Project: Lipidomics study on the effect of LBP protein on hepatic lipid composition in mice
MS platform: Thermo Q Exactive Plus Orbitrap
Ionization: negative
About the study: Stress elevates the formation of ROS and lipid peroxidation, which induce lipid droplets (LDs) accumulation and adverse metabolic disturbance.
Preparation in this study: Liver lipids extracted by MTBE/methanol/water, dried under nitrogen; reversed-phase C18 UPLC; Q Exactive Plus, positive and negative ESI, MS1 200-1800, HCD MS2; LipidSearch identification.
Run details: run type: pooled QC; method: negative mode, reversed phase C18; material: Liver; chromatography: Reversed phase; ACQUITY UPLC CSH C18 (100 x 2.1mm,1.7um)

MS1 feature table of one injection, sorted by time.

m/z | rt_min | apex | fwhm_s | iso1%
816.5932 | 11.98 | 4.1e5 | 5 | 43
710.6289 | 11.98 | 3.6e5 | 5 | -
223.0280 | 11.98 | 3.1e5 | 6 | -
792.5915 | 11.98 | 2.4e5 | 6 | -
221.1544 | 11.98 | 2.3e5 | 22 | -
986.1987 | 11.98 | 2.0e5 | 5 | 171
744.5534 | 11.98 | 1.9e5 | 19 | 48
480.3093 | 11.98 | 1.4e5 | 11 | -
481.3325 | 11.98 | 1.1e5 | 19 | -
715.5113 | 11.98 | 9.4e4 | 14 | -
848.5762 | 11.98 | 9.3e4 | 8 | -
524.2780 | 11.98 | 9.0e4 | 14 | -
239.1286 | 11.98 | 8.5e4 | 35 | -
1103.7336 | 12.00 | 6.4e5 | 6 | 64
910.6548 | 12.00 | 6.4e5 | 7 | 57
1247.3090 | 12.00 | 5.7e5 | 6 | -
883.6926 | 12.00 | 2.8e5 | 7 | 61
715.5733 | 12.00 | 2.8e5 | 8 | 46
313.0785 | 12.00 | 2.6e5 | 6 | -
846.6033 | 12.00 | 1.9e5 | 6 | -
739.5120 | 12.00 | 1.7e5 | 17 | 65
242.1759 | 12.00 | 1.3e5 | 38 | -
827.6390 | 12.00 | 1.2e5 | 8 | -
1314.0575 | 12.00 | 1.0e5 | 8 | -
220.1464 | 12.00 | 9.9e4 | 21 | -
737.5384 | 12.00 | 9.8e4 | 7 | -
293.2122 | 12.00 | 8.9e4 | 29 | -
655.5081 | 12.03 | 7.2e5 | 7 | 53
799.6514 | 12.03 | 3.9e5 | 6 | -
236.1051 | 12.03 | 3.3e5 | 22 | -
235.9258 | 12.03 | 3.1e5 | 18 | -
720.4614 | 12.03 | 1.8e5 | 12 | 37
788.5228 | 12.03 | 1.3e5 | 20 | -
797.4116 | 12.03 | 1.2e5 | 14 | 55
897.5622 | 12.03 | 9.1e4 | 6 | -
277.1443 | 12.03 | 8.7e4 | 29 | -
843.6602 | 12.03 | 8.0e4 | 12 | -
338.1969 | 12.03 | 7.9e4 | 12 | -
208.0645 | 12.05 | 9.6e5 | 18 | -
596.5631 | 12.05 | 4.1e5 | 6 | 40
737.5950 | 12.05 | 3.3e5 | 6 | -
1055.7335 | 12.05 | 3.1e5 | 7 | 62
1129.7469 | 12.05 | 3.0e5 | 10 | 67
1207.8044 | 12.05 | 1.7e5 | 4 | 78
751.5809 | 12.05 | 1.6e5 | 7 | -
1340.0666 | 12.05 | 1.4e5 | 7 | -
796.4137 | 12.05 | 9.2e4 | 6 | -
794.4127 | 12.05 | 8.6e4 | 11 | -
812.5388 | 12.05 | 8.5e4 | 11 | -
387.1145 | 12.05 | 7.9e4 | 16 | -
967.6348 | 12.07 | 2.7e5 | 14 | -
642.5511 | 12.07 | 2.4e5 | 7 | -
702.5730 | 12.07 | 1.2e5 | 8 | -
764.4553 | 12.07 | 1.1e5 | 15 | -
765.4574 | 12.07 | 9.3e4 | 6 | -
890.6940 | 12.07 | 8.8e4 | 10 | -
763.6099 | 12.10 | 3.2e5 | 7 | 49
889.6173 | 12.10 | 8.0e4 | 7 | -
993.6510 | 12.12 | 2.7e5 | 10 | 63
1048.7386 | 12.12 | 2.0e5 | 7 | 66
1211.7480 | 12.12 | 1.8e5 | 27 | 75
361.1634 | 12.12 | 9.6e4 | 10 | -
686.5861 | 12.14 | 3.5e5 | 7 | 55
912.6738 | 12.14 | 2.8e5 | 7 | -
1191.7724 | 12.14 | 1.8e5 | 28 | -
876.6802 | 12.14 | 1.8e5 | 5 | -
495.4783 | 12.14 | 1.6e5 | 7 | -
734.5571 | 12.14 | 1.4e5 | 9 | -
367.9064 | 12.14 | 9.0e4 | 14 | -
777.5309 | 12.14 | 8.6e4 | 12 | -
743.6081 | 12.16 | 1.2e6 | 7 | 46
265.1478 | 12.16 | 1.1e6 | 20 | -
735.5596 | 12.16 | 8.7e5 | 7 | 51
703.6001 | 12.16 | 8.4e5 | 7 | 43
670.5986 | 12.16 | 4.8e5 | 7 | 56
248.9609 | 12.16 | 2.5e5 | 14 | -
681.5235 | 12.16 | 2.3e5 | 5 | -
1246.1588 | 12.16 | 2.0e5 | 6 | -
689.5889 | 12.16 | 1.8e5 | 11 | -
299.9189 | 12.16 | 1.3e5 | 24 | -
662.5743 | 12.16 | 1.1e5 | 7 | -
918.6587 | 12.16 | 9.9e4 | 11 | -
916.6384 | 12.16 | 8.9e4 | 11 | -
1207.7180 | 12.16 | 8.3e4 | 14 | -
811.5969 | 12.16 | 8.2e4 | 8 | -
618.5833 | 12.19 | 1.3e6 | 7 | 49
778.5665 | 12.19 | 1.2e6 | 8 | 61
708.6153 | 12.19 | 8.9e5 | 6 | 55
840.5738 | 12.19 | 6.4e5 | 7 | 55
886.6549 | 12.19 | 5.7e5 | 8 | 53
706.5993 | 12.19 | 4.1e5 | 7 | -
719.4563 | 12.19 | 2.5e5 | 15 | -
316.9478 | 12.19 | 2.2e5 | 11 | -
814.5570 | 12.19 | 1.9e5 | 6 | -
835.5327 | 12.19 | 1.7e5 | 34 | -
700.5082 | 12.19 | 1.5e5 | 8 | -
1209.7311 | 12.19 | 1.5e5 | 20 | 69
242.9433 | 12.19 | 1.4e5 | 16 | -
692.5822 | 12.19 | 1.3e5 | 7 | -
912.7657 | 12.19 | 1.1e5 | 8 | -
